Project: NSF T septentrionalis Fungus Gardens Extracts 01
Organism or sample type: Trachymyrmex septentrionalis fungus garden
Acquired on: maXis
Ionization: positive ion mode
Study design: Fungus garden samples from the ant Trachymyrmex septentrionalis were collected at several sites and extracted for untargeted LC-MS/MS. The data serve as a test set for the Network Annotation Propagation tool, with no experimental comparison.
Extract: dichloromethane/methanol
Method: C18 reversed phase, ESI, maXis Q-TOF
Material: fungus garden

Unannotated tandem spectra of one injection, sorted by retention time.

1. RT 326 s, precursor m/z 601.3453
206.0216 / 17
224.0277 / 9
231.0528 / 17
232.0377 / 16
243.9419 / 7
249.0621 / 48
250.0735 / 8
251.0737 / 8
309.2818 / 11
332.2602 / 10
350.2681 / 100
350.9883 / 6
351.2731 / 9
359.2536 / 6
363.0037 / 6
368.2852 / 9
375.2995 / 31
376.3009 / 18
429.1236 / 11
430.2358 / 20
431.2325 / 11
448.2366 / 11
449.2555 / 9
455.2686 / 6
466.2577 / 47
473.2758 / 21
474.2795 / 6
598.3597 / 9

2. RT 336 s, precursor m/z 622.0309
185.1322 / 19
186.1318 / 15
194.0101 / 9
233.1167 / 12
245.1472 / 10
277.1437 / 12
309.9634 / 14
325.1848 / 10
336.9800 / 12
337.1036 / 13
359.0948 / 10
393.9586 / 10
425.1262 / 14
429.3196 / 9
435.2513 / 11
451.7218 / 10
456.8188 / 11
478.0182 / 12
483.0982 / 10
489.8629 / 10
493.1047 / 10
525.1506 / 11
539.9943 / 11
585.0450 / 10
587.0450 / 9
616.0752 / 21
619.2622 / 13
622.0294 / 100

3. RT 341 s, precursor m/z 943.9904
243.0245 / 8
309.9858 / 15
391.4296 / 16
424.1354 / 14
485.2227 / 17
542.9525 / 11
543.3519 / 11
577.2892 / 12
583.1486 / 9
610.3981 / 16
641.7384 / 15
662.1536 / 11
664.9833 / 17
666.9807 / 11
669.6470 / 16
687.9952 / 9
688.8242 / 11
721.7288 / 14
730.9644 / 9
749.9583 / 13
753.1095 / 11
758.8943 / 14
783.0740 / 16
808.4647 / 11
814.0320 / 9
871.4406 / 9
931.2105 / 10
943.9917 / 100

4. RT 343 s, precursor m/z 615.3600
206.0209 / 100
208.0376 / 25
227.1513 / 23
231.0464 / 26
249.0630 / 83
283.1160 / 17
322.2612 / 15
346.2883 / 15
364.2857 / 74
365.2823 / 38
369.8888 / 25
371.3201 / 15
389.3161 / 17
393.9832 / 15
409.1814 / 37
413.1069 / 18
441.2735 / 18
444.2591 / 20
445.2472 / 26
462.2571 / 41
464.5195 / 16
475.2631 / 16
487.2895 / 27
508.8397 / 17
559.3115 / 15
561.1801 / 23
612.2559 / 16
613.3690 / 20

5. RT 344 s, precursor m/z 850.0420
184.0772 / 13
194.9349 / 13
204.0882 / 19
293.1467 / 13
332.1268 / 13
358.1115 / 16
364.2718 / 13
409.1730 / 78
410.1812 / 22
435.1227 / 17
435.2598 / 14
442.0466 / 22
443.1366 / 13
461.1111 / 15
462.1673 / 20
521.0825 / 16
540.9949 / 22
554.8755 / 17
555.0586 / 13
744.8161 / 17
753.3776 / 14
781.3186 / 33
789.3299 / 14
807.9961 / 100
809.0123 / 38
810.0126 / 16
811.3427 / 47
850.0432 / 14

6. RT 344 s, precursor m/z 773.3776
175.0154 / 8
306.1112 / 10
323.2537 / 6
331.1296 / 100
332.1433 / 22
378.0156 / 6
385.2163 / 7
387.1887 / 54
388.1893 / 14
389.1937 / 10
395.8877 / 7
397.3271 / 8
409.1714 / 37
431.3229 / 6
435.9084 / 12
449.2110 / 6
458.0432 / 7
460.2235 / 6
483.1736 / 7
507.2181 / 7
518.1205 / 6
570.3715 / 9
598.2626 / 8
603.5273 / 12
647.4703 / 7
652.0860 / 8
679.0903 / 9
709.3157 / 7

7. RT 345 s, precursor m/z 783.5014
337.2934 / 4
356.3059 / 3
395.1658 / 5
397.3185 / 100
398.3211 / 23
409.1748 / 12
410.1769 / 4
465.1774 / 4
466.0546 / 4
597.1804 / 3
604.0346 / 4
781.3246 / 6

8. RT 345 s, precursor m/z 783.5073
171.0740 / 11
226.1315 / 10
239.2374 / 8
244.1652 / 9
287.1246 / 9
342.1630 / 7
343.2259 / 10
379.3166 / 9
397.3159 / 100
398.3195 / 20
398.4684 / 9
409.1826 / 26
427.1818 / 10
442.9788 / 8
477.5538 / 10
479.0648 / 7
487.0139 / 7
505.0317 / 8
514.6902 / 8
522.6872 / 7
568.8687 / 7
638.0816 / 8
661.2971 / 10
662.3151 / 8
687.0499 / 8
703.2897 / 7
750.8367 / 8
781.3955 / 11

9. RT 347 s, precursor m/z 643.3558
168.0650 / 18
193.0948 / 71
204.1154 / 16
206.0197 / 100
214.1546 / 20
231.0448 / 28
232.0582 / 18
248.0296 / 89
249.0260 / 21
249.0637 / 88
266.0430 / 48
272.2137 / 15
273.0610 / 33
284.0501 / 35
285.0529 / 33
285.1094 / 21
291.0746 / 75
291.1019 / 24
295.1192 / 21
299.2572 / 22
367.2151 / 24
437.5370 / 24
445.2313 / 21
455.0320 / 22
512.7332 / 19
570.2133 / 19
570.9459 / 17
608.5878 / 16

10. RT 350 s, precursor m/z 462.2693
173.0814 / 37
174.0841 / 4
199.0943 / 7
211.1326 / 26
212.1335 / 5
217.1075 / 100
218.1106 / 14
221.0800 / 4
255.1616 / 45
256.1623 / 7
273.1684 / 10
345.1530 / 36
346.1600 / 7
383.2112 / 4
401.2181 / 7
402.2281 / 3
445.2405 / 90
446.2462 / 15
447.2505 / 6

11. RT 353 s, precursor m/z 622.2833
199.1088 / 9
240.1739 / 78
250.0479 / 8
255.0279 / 8
258.1799 / 8
261.2494 / 7
262.0931 / 6
262.1659 / 6
300.1861 / 7
337.1706 / 8
356.9252 / 8
359.2479 / 10
375.1978 / 9
387.0686 / 6
423.1912 / 6
424.2083 / 6
432.9464 / 6
442.1555 / 8
442.2179 / 25
444.2298 / 14
502.2409 / 57
503.2464 / 24
505.2559 / 8
560.2850 / 9
562.2625 / 99
563.2643 / 20
619.4020 / 7
622.2881 / 100

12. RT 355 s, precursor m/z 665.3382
177.0890 / 10
182.9797 / 10
210.9993 / 13
288.0256 / 37
292.1233 / 13
306.0322 / 100
307.0324 / 20
311.1296 / 12
313.0547 / 11
339.1720 / 11
339.2475 / 22
340.2245 / 11
349.0774 / 29
353.1103 / 12
409.1599 / 17
410.1577 / 18
437.1935 / 28
467.3055 / 10
524.3240 / 19
542.3264 / 56
543.3382 / 18
602.2771 / 15
604.2917 / 12
605.2510 / 12
605.2897 / 10
622.2965 / 54
623.2981 / 15
624.2975 / 10

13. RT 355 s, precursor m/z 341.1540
210.1645 / 20
226.0295 / 21
237.9712 / 16
238.9626 / 23
250.9358 / 12
254.1787 / 23
255.9913 / 51
256.2633 / 15
259.0930 / 18
274.9274 / 16
281.2221 / 22
295.0823 / 18
295.1776 / 36
296.1670 / 22
297.1641 / 14
299.0690 / 14
301.1213 / 14
302.0456 / 11
303.1140 / 11
304.0539 / 11
305.1617 / 14
311.2750 / 11
318.0077 / 15
321.9977 / 46
322.1598 / 10
322.9953 / 15
338.1875 / 13
339.2485 / 100

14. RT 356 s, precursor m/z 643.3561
184.0373 / 23
186.0766 / 11
193.0990 / 51
194.0199 / 9
194.1007 / 12
206.0223 / 42
206.0790 / 7
231.0515 / 25
232.0338 / 16
248.0325 / 100
249.0599 / 51
266.0447 / 56
273.0627 / 21
284.0534 / 98
284.1093 / 8
285.0543 / 12
291.0716 / 68
309.0807 / 7
318.0968 / 11
327.0954 / 28
327.2613 / 8
333.0944 / 7
370.1080 / 8
401.1271 / 12
479.2341 / 7
535.0679 / 8
597.1882 / 7
615.6566 / 9

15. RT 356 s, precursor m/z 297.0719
197.1356 / 11
209.0449 / 10
211.1463 / 8
214.9918 / 35
215.0246 / 10
215.9754 / 16
216.0000 / 16
217.9865 / 10
225.1170 / 15
253.1266 / 4
268.2632 / 100
270.0316 / 10
271.2039 / 13
273.1359 / 9
279.1573 / 15
282.2737 / 8

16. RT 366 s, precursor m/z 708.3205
183.1127 / 8
188.0273 / 10
214.1553 / 7
221.0757 / 10
225.1228 / 12
237.1045 / 7
266.1826 / 11
266.2054 / 8
302.1985 / 8
307.0056 / 10
319.1814 / 8
382.1299 / 14
392.8794 / 8
393.1658 / 13
395.1013 / 13
408.2100 / 11
409.0645 / 8
415.2562 / 8
432.8580 / 8
479.1546 / 11
588.2802 / 23
589.2922 / 7
621.2376 / 8
623.1428 / 8
646.2468 / 8
648.3037 / 29
649.2974 / 8
708.3148 / 100

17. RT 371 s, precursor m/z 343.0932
166.9919 / 11
179.9803 / 4
192.1400 / 7
200.0388 / 5
215.9962 / 7
230.0815 / 3
232.0048 / 4
233.0211 / 8
243.0120 / 7
260.8843 / 4
261.0148 / 100
261.0678 / 3
262.0171 / 29
262.9442 / 4
263.0123 / 16
282.0403 / 4
288.1643 / 6
300.2342 / 4
305.2170 / 4
309.1996 / 4
311.0012 / 8
318.1281 / 4
341.2350 / 5

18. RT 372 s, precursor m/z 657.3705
184.0344 / 26
186.0736 / 12
193.0973 / 43
194.0994 / 42
197.1556 / 13
206.0222 / 58
231.0518 / 13
248.0310 / 61
249.0610 / 81
254.1740 / 12
260.1346 / 12
263.0832 / 13
266.0483 / 39
273.0679 / 37
284.0542 / 100
291.0707 / 54
292.0701 / 33
317.1484 / 15
323.1563 / 13
327.0959 / 33
341.2634 / 16
353.1588 / 28
378.1660 / 13
479.1816 / 13
491.1088 / 12
563.2206 / 13
594.1053 / 12
613.3035 / 17

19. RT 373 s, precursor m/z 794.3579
209.1350 / 7
234.1394 / 3
292.2057 / 4
293.2105 / 5
301.0648 / 4
319.2275 / 3
339.1131 / 4
358.9605 / 3
373.0761 / 4
454.1010 / 3
490.5545 / 4
517.1982 / 4
539.2306 / 3
554.2364 / 3
569.8068 / 4
578.9707 / 4
589.1813 / 3
616.3157 / 3
665.3106 / 3
673.3288 / 3
674.3060 / 9
674.3658 / 5
734.3360 / 45
735.3556 / 17
736.3427 / 4
738.3049 / 4
766.2519 / 3
794.3580 / 100

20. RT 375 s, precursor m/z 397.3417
184.1434 / 13
190.1281 / 9
198.1464 / 9
213.0439 / 10
214.0825 / 11
234.2376 / 6
265.1369 / 8
291.1643 / 8
293.0856 / 9
308.1830 / 6
326.1105 / 7
330.0290 / 10
337.1056 / 9
337.2027 / 21
340.3040 / 12
345.0814 / 6
352.3115 / 10
359.1411 / 7
362.3216 / 14
363.2868 / 8
379.1736 / 7
379.3151 / 8
380.3233 / 14
381.3110 / 15
382.2520 / 6
382.3000 / 8
382.7878 / 7
397.3419 / 100

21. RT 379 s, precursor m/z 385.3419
181.0768 / 14
206.1518 / 14
237.1944 / 9
238.2584 / 15
238.2939 / 14
239.2338 / 17
256.2655 / 56
257.2657 / 13
272.2572 / 12
275.0614 / 12
289.0917 / 16
292.2988 / 8
296.3018 / 7
313.1120 / 13
317.9788 / 14
322.3102 / 16
323.3345 / 11
327.1282 / 13
349.1368 / 23
349.3244 / 31
367.3298 / 20
368.3140 / 27
369.3178 / 9
373.1678 / 9
385.3459 / 100

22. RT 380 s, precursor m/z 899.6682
218.0990 / 4
326.2756 / 3
349.3184 / 4
351.2787 / 4
361.0631 / 4
385.3426 / 100
385.4069 / 4
386.3435 / 22
425.3514 / 7
426.3526 / 5
452.3752 / 3
469.3113 / 5
471.2670 / 3
483.3442 / 4
484.7202 / 4
495.7859 / 4
519.8530 / 3
537.3170 / 13
538.3239 / 9
576.4982 / 3
601.0951 / 3
605.5750 / 3
619.3162 / 4
665.0854 / 4
724.4003 / 3
739.9238 / 4
897.5528 / 3

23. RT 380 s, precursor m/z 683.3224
191.0704 / 7
217.2003 / 5
284.1271 / 8
320.1753 / 5
340.0580 / 6
384.1472 / 6
406.2374 / 5
416.9169 / 5
425.3501 / 13
441.3000 / 5
453.7003 / 6
477.8058 / 6
485.2719 / 10
485.9250 / 5
496.2367 / 10
498.2073 / 5
503.2661 / 6
524.1916 / 7
537.3356 / 6
539.1924 / 6
556.3707 / 5
572.3671 / 5
597.0297 / 5
621.2934 / 5
639.3432 / 6
664.3006 / 6
681.3914 / 6
683.3236 / 100

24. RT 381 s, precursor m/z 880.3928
167.0851 / 3
231.1371 / 4
264.1794 / 5
276.1696 / 5
292.1050 / 4
378.2398 / 5
379.2457 / 6
381.1244 / 4
416.1008 / 3
421.2385 / 3
425.3568 / 5
426.3430 / 6
427.3436 / 4
439.2877 / 4
498.1172 / 3
510.2097 / 4
537.3166 / 27
538.3109 / 15
539.3157 / 5
565.7536 / 3
603.3052 / 4
640.3534 / 4
744.4461 / 3
820.3718 / 41
821.3675 / 14
821.4293 / 3
822.3574 / 3
880.3939 / 100

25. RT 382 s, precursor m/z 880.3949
179.1088 / 2
263.0653 / 3
318.2240 / 6
319.2351 / 5
336.2308 / 2
385.3555 / 3
425.3444 / 3
447.3217 / 4
475.1386 / 3
489.3487 / 2
515.1287 / 3
523.2645 / 2
537.3065 / 5
538.3107 / 5
565.2407 / 2
570.3245 / 2
677.2338 / 2
760.3339 / 4
760.4286 / 2
761.3736 / 3
820.3732 / 28
821.3754 / 5
821.4139 / 5
822.3942 / 2
823.3826 / 3
847.6290 / 4
865.1028 / 3
880.3976 / 100

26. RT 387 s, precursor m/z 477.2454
181.1050 / 3
190.9538 / 7
214.1436 / 2
223.0431 / 6
229.1319 / 7
233.2229 / 4
249.1038 / 6
251.1741 / 6
261.9481 / 5
271.1633 / 5
278.0705 / 6
301.1430 / 6
306.1560 / 5
313.2717 / 6
327.0310 / 5
347.9180 / 4
360.2115 / 6
372.3621 / 4
390.0162 / 5
397.1842 / 49
397.3555 / 4
398.1781 / 11
399.2152 / 6
405.1784 / 5
413.0195 / 5
475.2741 / 5
477.2452 / 100

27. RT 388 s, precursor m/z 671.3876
168.0723 / 18
193.1002 / 70
194.1016 / 19
206.0220 / 15
219.1107 / 14
231.0613 / 20
248.0297 / 58
249.0635 / 41
265.2625 / 16
266.0456 / 48
267.0522 / 15
284.0523 / 100
291.0754 / 95
293.2075 / 16
307.0183 / 18
327.0994 / 25
346.9956 / 23
362.7601 / 15
400.2050 / 15
413.3511 / 19
421.1753 / 17
435.2336 / 18
453.2083 / 15
477.2622 / 20
491.2917 / 16
514.1960 / 15
534.2309 / 23
669.3230 / 16

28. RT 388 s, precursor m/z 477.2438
166.0977 / 4
181.1033 / 3
184.1039 / 3
206.9216 / 2
229.1255 / 7
237.0793 / 4
255.9892 / 3
268.9959 / 2
312.1325 / 2
315.1957 / 2
331.2592 / 4
333.1999 / 2
342.0048 / 3
344.9741 / 5
357.0879 / 3
362.9271 / 2
367.3013 / 3
385.0495 / 4
393.0981 / 4
397.1804 / 31
397.3154 / 5
397.3820 / 3
398.1824 / 11
413.0804 / 2
433.2316 / 2
443.3982 / 2
458.2357 / 5
477.2453 / 100

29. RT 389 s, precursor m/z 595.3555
128.9994 / 14
181.9557 / 9
255.1426 / 7
287.9666 / 14
294.1646 / 26
298.9562 / 10
305.0615 / 8
305.1512 / 7
307.1722 / 13
312.1859 / 10
320.1769 / 8
324.1763 / 44
325.1719 / 8
341.1814 / 8
391.0306 / 10
400.2079 / 10
417.1528 / 9
431.0221 / 9
432.8912 / 8
448.1403 / 8
450.2249 / 7
467.2531 / 10
535.3038 / 8
577.3435 / 12
578.3340 / 14
586.8626 / 7
593.2682 / 11
595.3524 / 100

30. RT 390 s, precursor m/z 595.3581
202.0969 / 2
229.1280 / 2
242.0946 / 3
276.1628 / 7
278.1703 / 2
280.1499 / 2
294.1682 / 45
294.9896 / 2
295.1740 / 9
298.1632 / 4
301.1867 / 3
306.1696 / 5
307.0922 / 3
312.1868 / 2
321.1897 / 2
324.1778 / 56
325.1838 / 9
326.1854 / 4
339.2891 / 3
365.1048 / 3
441.2144 / 5
470.2029 / 2
516.9770 / 2
545.4482 / 3
563.3479 / 2
577.3373 / 8
578.3408 / 9
595.3553 / 100

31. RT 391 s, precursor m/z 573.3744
179.1412 / 14
193.1769 / 9
194.1489 / 7
197.1368 / 10
212.1599 / 8
229.1502 / 7
238.1761 / 11
239.1793 / 10
240.1852 / 7
254.1754 / 100
255.1779 / 29
255.2068 / 7
256.1926 / 14
258.1629 / 7
266.1719 / 31
272.1860 / 54
280.1962 / 10
284.1852 / 46
285.1785 / 8
290.2036 / 7
298.2112 / 8
306.1660 / 8
346.1191 / 8
348.1056 / 7
397.1694 / 9
401.2234 / 8
414.1941 / 7
512.7601 / 10

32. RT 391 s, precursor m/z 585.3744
179.1428 / 8
221.1737 / 8
238.1817 / 25
239.1748 / 7
242.1785 / 6
244.2125 / 5
256.1970 / 11
261.1086 / 5
266.1705 / 36
267.1833 / 10
284.1844 / 100
285.1868 / 5
286.1945 / 8
298.1682 / 6
301.2195 / 5
302.2028 / 6
326.1937 / 5
371.2193 / 5
384.3375 / 5
396.3009 / 5
404.1526 / 5
454.9307 / 7
470.7672 / 7
540.3108 / 4
566.3367 / 4
573.4856 / 5
582.3988 / 5
583.3545 / 6

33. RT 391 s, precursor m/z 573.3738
179.1440 / 18
212.1622 / 33
220.1722 / 17
232.1684 / 25
238.1825 / 44
240.1625 / 62
240.1898 / 16
242.1542 / 13
253.1090 / 14
254.1731 / 81
259.1704 / 20
266.1750 / 30
266.9666 / 12
270.1116 / 13
272.1873 / 100
273.1916 / 21
280.1832 / 18
284.1839 / 12
285.1863 / 26
290.1999 / 24
293.9707 / 13
298.1973 / 73
299.2118 / 22
392.0580 / 13
435.1823 / 13
517.1885 / 13
555.3579 / 12
571.3731 / 13

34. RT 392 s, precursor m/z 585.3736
177.1124 / 10
196.1708 / 11
220.1750 / 19
223.0751 / 9
237.1286 / 9
238.1802 / 54
240.1851 / 8
256.1929 / 13
266.1758 / 28
266.2104 / 12
267.1113 / 9
269.1495 / 11
284.1843 / 100
286.1941 / 9
290.9997 / 9
295.1613 / 15
298.1566 / 9
301.0599 / 10
332.1602 / 10
344.2165 / 9
369.9666 / 12
446.2401 / 9
448.0239 / 11
522.2886 / 9
525.2451 / 10
540.1467 / 9
541.1379 / 10
583.3542 / 19

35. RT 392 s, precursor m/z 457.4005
188.0680 / 7
190.1757 / 6
197.1123 / 8
217.1531 / 7
219.0734 / 8
243.1068 / 10
247.2493 / 8
249.1894 / 13
282.2821 / 7
301.2917 / 6
313.2751 / 10
315.1732 / 6
318.0943 / 11
327.1157 / 7
334.3096 / 9
336.3239 / 8
354.3357 / 13
367.0889 / 6
380.3165 / 49
381.3302 / 7
382.3009 / 6
396.3242 / 8
398.3302 / 100
398.4160 / 7
399.3315 / 15
413.4109 / 14
455.3156 / 8
457.3973 / 78

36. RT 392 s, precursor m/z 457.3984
203.1100 / 6
217.1626 / 12
219.2033 / 4
245.0894 / 7
246.0221 / 7
247.2436 / 4
264.9627 / 7
285.1082 / 7
292.2671 / 4
308.9329 / 4
314.2747 / 5
316.1156 / 5
320.0780 / 6
335.1653 / 5
354.3088 / 7
355.3372 / 5
360.8848 / 8
380.3142 / 56
381.3201 / 11
396.3233 / 6
397.3386 / 4
398.1427 / 4
398.3252 / 60
399.3267 / 25
400.3417 / 5
401.3112 / 5
448.1848 / 5
457.4002 / 100

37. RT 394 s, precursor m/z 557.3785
166.0851 / 28
192.0173 / 12
196.0978 / 27
214.1077 / 100
215.1715 / 11
232.1214 / 42
233.1211 / 12
234.1220 / 7
251.1064 / 10
268.1922 / 10
269.2026 / 15
270.2006 / 9
280.2611 / 10
288.0744 / 8
295.1129 / 8
308.9463 / 6
332.1416 / 10
357.2563 / 11
360.8844 / 10
367.0233 / 9
382.2347 / 6
407.1512 / 11
421.1209 / 8
423.1649 / 6
434.3138 / 7
500.2975 / 9
523.3475 / 7
554.3936 / 7

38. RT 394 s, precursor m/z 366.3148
225.1535 / 6
267.2038 / 8
272.2377 / 8
284.2309 / 13
286.2442 / 7
320.2014 / 4
327.2229 / 6
331.2157 / 7
351.1392 / 3
363.1879 / 5
366.3141 / 100

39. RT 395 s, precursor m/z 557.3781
166.0818 / 8
193.0959 / 9
196.0982 / 21
214.1095 / 100
215.1077 / 9
230.9088 / 8
232.1163 / 35
233.1959 / 9
234.1400 / 10
237.1037 / 8
242.2935 / 9
265.2479 / 10
290.1531 / 13
293.1900 / 10
309.2120 / 8
311.0042 / 9
313.1001 / 9
317.1432 / 9
325.2086 / 8
326.2784 / 14
327.2031 / 9
363.2086 / 16
371.0561 / 11
424.2235 / 9
439.3552 / 10
467.2222 / 9
511.3354 / 11
540.1639 / 12

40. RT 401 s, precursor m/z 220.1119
176.1463 / 12
193.0965 / 11
194.0863 / 13
202.0847 / 18
203.0852 / 40
204.0780 / 45
205.0882 / 38
206.0929 / 5
217.0906 / 13
217.1651 / 10
218.0449 / 8
218.0973 / 29
220.1102 / 100

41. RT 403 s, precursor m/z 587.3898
179.1432 / 16
207.0574 / 6
220.1747 / 5
238.1758 / 15
239.1786 / 10
240.1936 / 34
242.1732 / 8
247.1337 / 5
256.2008 / 8
258.2116 / 6
266.1754 / 44
267.1762 / 8
268.1895 / 30
269.1974 / 15
270.1539 / 8
270.9528 / 5
284.1839 / 100
284.2261 / 6
285.1860 / 14
286.1997 / 65
287.2087 / 9
304.2081 / 19
305.2115 / 8
493.2480 / 6
531.3001 / 7
551.3807 / 11
569.3922 / 15
570.3836 / 7

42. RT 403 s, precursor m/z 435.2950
199.0864 / 38
213.1266 / 45
217.1035 / 51
229.1451 / 53
236.1141 / 19
237.1330 / 45
246.9882 / 71
247.2363 / 49
261.1336 / 40
270.9827 / 55
275.8253 / 35
323.1927 / 17
329.3285 / 41
332.9596 / 51
339.8150 / 33
364.9970 / 45
374.1613 / 37
379.3204 / 60
380.3127 / 27
381.1954 / 49
381.9750 / 36
386.1922 / 31
398.9749 / 27
401.1824 / 43
422.3365 / 100
433.2907 / 27

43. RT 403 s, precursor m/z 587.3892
179.1445 / 11
180.1501 / 6
181.1544 / 6
196.1689 / 7
208.1731 / 7
209.1010 / 6
220.1738 / 6
238.1792 / 34
239.1766 / 9
240.1922 / 20
251.1792 / 6
256.1914 / 22
257.1941 / 7
258.2082 / 10
266.1753 / 20
267.1761 / 13
268.1915 / 29
284.1860 / 100
285.1873 / 15
286.1990 / 53
287.1994 / 15
290.1980 / 6
304.2173 / 11
327.2166 / 5
337.2141 / 5
347.1139 / 6
391.2461 / 9
515.3564 / 5

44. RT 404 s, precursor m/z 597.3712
227.1307 / 2
281.1534 / 2
294.1666 / 7
295.1722 / 7
296.1924 / 3
298.1621 / 34
299.1626 / 3
312.1736 / 3
322.1968 / 38
323.2119 / 4
324.2108 / 2
326.1893 / 9
327.0827 / 2
335.1683 / 2
355.1728 / 3
383.2332 / 3
441.2220 / 2
456.0632 / 2
483.0054 / 2
503.3816 / 2
517.3822 / 3
561.3563 / 5
577.1262 / 7
577.3201 / 2
579.3663 / 16
580.1339 / 2
580.3656 / 7
597.3710 / 100

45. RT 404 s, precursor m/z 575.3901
181.1557 / 21
191.1836 / 18
193.0146 / 21
194.0542 / 24
209.1145 / 18
212.1803 / 38
213.1699 / 18
230.1774 / 61
233.1906 / 48
240.1578 / 64
244.1889 / 23
249.1856 / 24
254.1733 / 66
259.1761 / 23
268.1865 / 64
269.1927 / 37
271.8689 / 17
272.1840 / 61
273.1935 / 24
277.2184 / 46
278.1679 / 23
281.2119 / 20
282.2050 / 100
288.0588 / 18
300.2120 / 75
373.8867 / 20
500.3569 / 21
573.1828 / 88

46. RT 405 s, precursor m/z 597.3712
201.1456 / 2
211.1313 / 3
222.9701 / 2
253.0677 / 2
260.1357 / 2
273.0330 / 2
294.1681 / 33
295.1724 / 6
298.1638 / 19
299.1639 / 4
307.6727 / 2
308.1812 / 2
322.1995 / 29
323.1960 / 6
326.1939 / 22
326.2870 / 2
327.1987 / 6
328.2032 / 2
329.2174 / 2
422.0072 / 2
427.3680 / 2
431.1992 / 2
451.2346 / 2
577.1480 / 3
578.1445 / 2
579.3652 / 9
580.3667 / 4
597.3715 / 100

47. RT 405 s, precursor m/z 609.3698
234.9112 / 7
293.2139 / 11
305.9803 / 9
306.1669 / 27
308.1852 / 23
315.2975 / 9
317.2181 / 8
323.2548 / 8
324.1799 / 50
325.1760 / 19
325.8831 / 10
326.1938 / 23
328.2043 / 11
336.8941 / 9
344.8902 / 11
348.1708 / 10
355.9328 / 8
359.1992 / 10
361.2370 / 8
376.9498 / 10
378.1407 / 8
413.2518 / 10
511.0431 / 7
515.2877 / 8
522.3510 / 22
547.3608 / 17
592.3700 / 9
609.3699 / 100

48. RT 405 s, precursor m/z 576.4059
191.1067 / 24
209.1266 / 15
233.1924 / 77
234.1909 / 17
240.1579 / 34
254.1749 / 52
255.1803 / 14
259.2125 / 10
260.2113 / 10
268.1885 / 27
272.1883 / 46
273.1884 / 11
276.1903 / 18
277.2148 / 100
278.2172 / 20
282.2100 / 36
283.2076 / 10
286.2022 / 35
300.2163 / 31
302.2344 / 10
302.9506 / 11
328.1497 / 11
363.2727 / 10
365.2230 / 10
411.1925 / 10
475.1791 / 15
557.3828 / 12
574.1663 / 11

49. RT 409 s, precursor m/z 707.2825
187.1057 / 5
216.0911 / 4
248.1149 / 100
249.1281 / 6
257.1259 / 20
258.1230 / 7
365.1361 / 29
366.1422 / 8
413.1464 / 24
414.1414 / 3
415.1596 / 3
429.1301 / 4
476.2552 / 34
476.7558 / 36
477.2614 / 6
479.2575 / 4
480.2663 / 5
513.2725 / 6
515.2233 / 3
531.1963 / 4
531.2339 / 3
674.6111 / 3

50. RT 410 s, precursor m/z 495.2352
199.0744 / 13
215.0631 / 13
216.1384 / 32
234.1532 / 19
235.1328 / 16
250.2191 / 11
253.1482 / 16
255.0589 / 15
258.1409 / 9
259.1501 / 7
262.1184 / 18
265.2479 / 13
276.1552 / 12
277.1629 / 13
289.1137 / 8
301.0732 / 21
301.1216 / 20
319.0595 / 7
349.0405 / 12
381.2068 / 9
399.1609 / 13
429.0963 / 11
431.1202 / 12
480.3679 / 13
492.2948 / 12
492.5909 / 9
493.3136 / 100
495.2320 / 50

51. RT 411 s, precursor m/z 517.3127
175.0793 / 8
175.1094 / 10
207.0775 / 7
211.1335 / 100
212.1353 / 16
216.0822 / 7
229.1457 / 54
230.9246 / 6
243.0958 / 5
259.2414 / 5
286.1377 / 5
287.1404 / 11
293.1768 / 13
299.0817 / 5
303.1097 / 6
304.1731 / 6
334.1472 / 6
340.1884 / 6
357.1895 / 7
385.1864 / 5
413.1579 / 6
419.3419 / 6
439.2996 / 6
440.2677 / 7
441.2359 / 7
480.2508 / 6
481.2535 / 5
515.2331 / 10
